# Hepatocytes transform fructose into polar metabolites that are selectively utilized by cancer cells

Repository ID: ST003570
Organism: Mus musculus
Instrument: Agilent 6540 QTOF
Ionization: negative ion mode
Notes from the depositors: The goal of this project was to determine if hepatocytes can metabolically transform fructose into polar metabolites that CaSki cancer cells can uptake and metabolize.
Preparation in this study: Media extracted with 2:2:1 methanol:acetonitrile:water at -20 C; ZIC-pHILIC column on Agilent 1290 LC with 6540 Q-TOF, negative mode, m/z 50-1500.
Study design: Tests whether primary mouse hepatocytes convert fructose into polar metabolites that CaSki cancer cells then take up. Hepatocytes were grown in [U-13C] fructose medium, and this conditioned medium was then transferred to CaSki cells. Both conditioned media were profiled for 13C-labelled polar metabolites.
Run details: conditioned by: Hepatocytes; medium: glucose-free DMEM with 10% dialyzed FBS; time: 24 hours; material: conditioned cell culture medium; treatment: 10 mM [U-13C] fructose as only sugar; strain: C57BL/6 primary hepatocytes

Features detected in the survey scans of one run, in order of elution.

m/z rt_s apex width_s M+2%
160.953 69 1.8e3 24 -
766.546 69 1.8e3 6 -
915.606 69 1.8e3 7 -
134.867 69 1.8e3 17 -
271.230 69 1.5e3 9 -
762.515 69 1.1e3 4 -
587.367 69 1.1e3 6 -
348.872 69 1.1e3 13 -
196.940 69 9.3e2 14 -
461.256 69 9.1e2 8 -
944.949 69 7.1e2 6 -
279.164 70 1.9e3 13 -
297.250 70 1.6e3 9 -
1175.781 70 1.6e3 7 -
536.509 70 1.5e3 6 -
599.327 70 1.3e3 5 -
482.332 70 1.2e3 6 -
499.302 70 1.2e3 7 -
954.577 70 1.1e3 9 -
178.843 70 1.1e3 11 -
284.410 70 1.0e3 7 -
892.571 70 9.8e2 11 -
604.336 70 7.8e2 5 -
260.971 71 1.5e3 7 -
496.277 71 1.2e3 8 -
898.619 71 1.2e3 6 -
336.329 71 1.1e3 17 -
132.871 71 9.9e2 9 -
932.580 71 8.9e2 7 -
150.094 71 7.8e2 7 -
498.291 72 1.9e3 5 -
904.559 72 1.3e3 9 -
174.959 72 1.2e3 12 -
237.125 72 1.2e3 19 -
806.579 72 1.1e3 8 -
893.591 72 7.7e2 5 -
513.296 72 7.0e2 4 -
567.009 73 1.6e3 5 -
501.040 73 1.5e3 5 -
512.272 73 1.4e3 7 -
